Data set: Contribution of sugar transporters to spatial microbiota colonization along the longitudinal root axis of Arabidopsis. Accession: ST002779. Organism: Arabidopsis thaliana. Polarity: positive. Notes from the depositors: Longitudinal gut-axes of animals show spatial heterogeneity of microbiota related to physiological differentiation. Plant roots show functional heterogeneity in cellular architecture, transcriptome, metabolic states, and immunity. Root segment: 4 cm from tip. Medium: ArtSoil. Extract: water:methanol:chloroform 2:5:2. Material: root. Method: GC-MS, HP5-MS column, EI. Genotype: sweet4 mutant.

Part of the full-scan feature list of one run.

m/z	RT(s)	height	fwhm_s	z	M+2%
225.0	569	1.4e3	2	1	-
187.1	570	2.7e3	2	1	-
61.0	570	2.4e3	2	-	-
81.1	570	9.1e3	2	-	-
68.1	570	4.0e3	2	-	-
171.1	570	3.4e3	2	-	-
143.0	570	2.6e3	2	-	-
119.0	570	2.5e3	2	-	-
185.1	570	2.4e3	2	-	-
172.1	570	1.8e3	1	-	-
93.0	570	1.6e3	4	-	-
139.1	570	1.5e3	1	-	-
67.0	571	1.0e4	2	-	-
157.1	571	8.8e3	2	1	20
86.0	571	5.7e3	1	-	-
153.1	571	2.4e3	1	-	-
141.0	571	2.2e3	2	-	-
169.0	571	1.4e3	2	-	-
108.0	571	1.5e3	3	-	-
241.1	573	5.6e3	2	-	-
242.0	573	1.8e3	1	-	-
256.1	573	1.6e3	1	-	-
65.0	576	4.2e3	1	-	-
96.1	576	2.1e3	2	-	-
89.9	576	1.5e3	2	-	-
91.0	576	1.2e4	1	1	-
208.1	576	7.4e3	2	1	8
89.0	576	3.1e3	2	-	-
63.0	576	1.5e3	11	-	-
88.0	576	1.5e3	3	-	-
192.0	576	1.5e3	2	-	-
116.0	576	9.6e3	1	-	-
207.0	576	9.3e3	3	-	-
190.0	576	4.5e3	1	-	-
203.2	576	3.8e3	2	-	-
221.1	576	3.3e3	2	1	-
174.0	576	3.0e3	2	-	-
102.0	576	2.4e3	2	-	-
85.0	576	2.2e3	3	-	-
158.0	576	1.8e3	1	-	-
172.1	576	1.8e3	2	-	-
175.0	576	1.4e3	2	-	-
133.0	576	1.0e4	2	-	-
306.1	576	9.9e3	1	1	15
189.1	576	9.6e3	1	-	-
117.0	576	7.1e3	2	-	-
216.1	576	6.7e3	1	-	-
132.0	576	5.8e3	2	-	-
114.1	576	5.4e3	1	-	-
103.0	576	5.2e3	2	-	-
101.0	576	4.6e3	2	-	-
115.0	576	3.8e3	2	-	-
146.0	576	3.2e3	1	-	-
191.0	576	2.8e3	2	-	-
217.1	576	2.8e3	1	-	-
86.0	576	2.3e3	2	-	-
163.0	576	2.2e3	2	-	-
144.0	576	1.6e3	2	-	-
159.0	576	1.3e3	1	-	-
173.0	576	1.5e3	1	-	-
184.9	577	1.3e3	2	-	-
221.0	579	3.5e3	1	1	17
281.0	579	2.3e3	2	-	-
84.0	579	1.4e3	2	-	-
230.1	579	2.1e3	1	-	-
129.1	580	4.9e3	2	-	-
111.0	581	1.3e3	2	-	-
179.0	583	1.4e3	1	-	-
202.0	583	1.3e3	2	-	-
247.0	585	2.0e3	2	1	-
101.9	585	1.3e3	2	-	-
95.0	587	1.6e3	2	-	-
136.0	588	1.3e3	2	-	-
240.0	588	3.2e3	2	-	-
221.1	589	5.4e3	2	1	19
281.0	589	2.8e3	2	1	23
355.0	589	1.7e3	2	-	-
266.9	589	1.4e3	2	-	-
143.0	589	2.9e3	3	-	-
234.1	589	2.4e3	1	1	-
117.0	589	1.2e4	2	-	-
306.1	589	3.9e3	1	-	-
233.1	589	2.3e3	2	-	-
116.0	589	2.2e3	2	-	-
307.1	589	1.5e3	2	-	-
146.0	590	2.8e3	2	-	-
185.0	590	2.1e3	1	-	-
111.1	590	5.7e3	2	1	-
303.1	590	2.3e3	1	1	-
219.1	590	2.1e3	2	-	-
275.1	590	1.5e3	1	-	-
293.1	594	9.5e3	1	1	8
203.0	594	8.5e3	2	-	-
133.0	594	8.4e3	2	-	-
202.1	594	8.4e3	1	-	-
132.0	594	6.2e3	2	-	-
102.0	594	4.8e3	2	-	-
230.1	594	2.9e3	2	-	-
115.0	594	2.9e3	2	-	-
186.0	594	2.0e3	2	-	-
174.0	594	1.8e3	2	-	-
116.0	594	1.7e3	3	-	-
158.0	594	1.5e3	2	-	-
160.0	594	1.5e3	1	-	-
231.0	594	1.5e3	2	-	-
216.0	594	1.4e3	1	-	-
320.1	594	7.4e3	1	1	17
204.0	594	4.0e3	2	-	-
114.0	594	3.6e3	2	-	-
191.0	594	3.4e3	2	1	-
86.1	594	3.2e3	2	-	-
172.0	594	2.2e3	2	-	-
159.0	594	1.8e3	2	-	-
205.0	594	1.6e3	1	-	-
188.0	594	1.5e3	1	-	-
84.0	594	3.0e3	2	-	-
98.1	594	2.6e3	2	-	-
112.0	594	1.8e3	2	-	-
85.1	594	1.0e4	2	-	-
99.1	594	3.9e3	2	-	-
97.0	594	3.7e3	2	-	-
70.0	594	3.3e3	2	-	-
113.0	594	2.9e3	2	-	-
173.0	594	2.0e3	2	-	-
141.0	594	1.5e3	2	-	-
228.1	595	7.3e3	1	1	-
87.0	595	6.3e3	2	-	-
89.0	595	4.6e3	2	-	-
83.0	595	4.4e3	2	-	-
154.1	595	2.9e3	2	-	-
171.0	595	2.5e3	4	-	-
198.2	595	1.9e3	2	-	-
157.0	595	3.6e3	2	-	-
96.0	595	1.9e3	2	-	-
142.0	596	3.0e3	2	-	-
174.0	597	2.0e3	1	-	-
228.0	598	1.6e3	2	-	-
68.0	599	1.5e3	2	-	-
181.0	599	2.7e3	2	1	17
337.1	599	3.1e3	1	1	-
156.0	599	2.9e3	2	-	-
153.0	599	2.3e3	1	-	-
238.0	599	1.6e3	1	-	-
114.0	599	1.6e3	2	-	-
142.0	599	1.3e3	2	-	-
191.0	599	5.0e3	2	1	27
261.1	599	3.3e3	2	1	21
339.0	599	1.9e3	2	1	-
189.0	599	1.5e3	1	-	-
248.9	599	1.5e3	1	1	-
322.9	599	1.4e3	2	-	-
443.2	600	6.3e3	1	1	-
445.1	600	2.4e3	1	1	-
205.0	600	2.4e3	1	-	-
158.0	600	2.2e3	2	-	-
265.0	600	1.3e3	2	-	-
239.0	600	4.2e3	2	1	15
254.1	600	3.7e3	2	1	12
146.1	600	4.3e3	3	-	-
114.1	602	9.1e3	2	-	-
128.1	602	6.4e3	1	-	-
71.0	602	2.6e3	4	-	-
111.1	602	7.1e3	2	1	21
143.1	602	6.2e3	2	-	-
103.0	602	5.0e3	2	-	-
117.0	602	4.5e3	4	-	-
104.0	602	2.1e3	1	-	-
185.0	602	1.7e3	2	-	-
95.0	602	2.8e3	2	-	-
219.1	602	2.4e3	1	-	-
303.1	602	2.4e3	2	1	-
85.0	602	1.9e3	3	-	-
199.0	602	1.7e3	4	-	-
169.0	602	1.6e3	2	-	-
174.0	603	1.9e3	2	-	-
243.0	603	1.7e3	2	-	-
100.0	603	2.2e3	3	-	-
213.0	603	1.7e3	2	1	-
139.0	603	2.3e3	2	-	-
224.0	603	1.6e3	1	1	-
337.1	603	1.3e3	2	-	-
181.0	604	2.3e3	2	-	-
156.0	604	1.5e3	2	-	-
283.1	604	1.4e3	2	-	-
102.0	604	3.7e3	2	-	-
221.1	604	3.5e3	2	-	-
154.1	604	2.8e3	2	-	-
275.1	604	2.2e3	2	-	-
222.0	604	1.3e3	2	-	-
204.0	604	1.6e3	2	-	-
129.0	605	7.8e3	2	-	-
143.1	605	5.7e3	2	1	-
141.1	605	4.4e3	2	-	-
97.0	605	3.0e3	2	-	-
83.1	605	2.2e3	2	-	-
159.1	605	4.2e3	1	-	-
125.0	605	1.8e3	2	-	-
160.0	605	1.7e3	2	-	-
141.0	608	1.9e3	2	-	-
143.0	608	3.2e3	4	-	-
